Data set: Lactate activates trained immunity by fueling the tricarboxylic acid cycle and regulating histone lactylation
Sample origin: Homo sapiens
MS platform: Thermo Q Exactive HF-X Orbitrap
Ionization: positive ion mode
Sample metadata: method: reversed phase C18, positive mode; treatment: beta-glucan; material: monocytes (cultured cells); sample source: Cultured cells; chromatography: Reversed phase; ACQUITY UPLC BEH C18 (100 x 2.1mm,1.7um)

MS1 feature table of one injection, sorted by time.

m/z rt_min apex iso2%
624.3493 7.57 1.6e4 -
645.1572 7.57 1.5e4 -
564.3080 7.57 1.4e4 -
449.2755 7.57 1.1e4 -
600.2951 7.58 7.6e4 -
424.1813 7.58 2.8e4 -
422.2125 7.58 1.2e4 -
636.2903 7.59 3.0e4 -
395.2898 7.59 1.0e4 -
437.1931 7.60 4.0e4 -
622.3110 7.61 9.8e4 -
582.3197 7.61 8.4e4 -
583.2549 7.61 7.0e4 7
572.2615 7.61 6.5e4 -
644.3932 7.61 4.7e4 -
422.2571 7.61 1.4e4 -
522.2616 7.61 5.1e4 -
478.6692 7.61 3.5e4 -
572.2967 7.62 2.6e4 -
442.3635 7.63 1.4e4 -
433.1490 7.64 5.9e4 6
398.2897 7.64 2.7e4 -
422.2897 7.64 2.5e4 -
397.3052 7.64 1.5e4 -
421.2558 7.64 1.5e4 -
455.1309 7.64 1.4e4 -
620.3206 7.65 6.5e4 -
473.3258 7.65 2.4e4 -
558.3184 7.65 2.4e4 -
408.2438 7.65 2.0e4 -
495.3081 7.65 1.7e4 -
490.3527 7.65 1.1e4 -
495.2604 7.67 1.8e4 -
522.2856 7.67 1.2e4 -
392.2427 7.67 2.3e4 -
432.2413 7.67 1.4e4 -
412.2689 7.69 3.0e4 -
482.2935 7.69 9.6e3 -
550.2780 7.70 7.3e4 -
464.2826 7.70 6.8e4 -
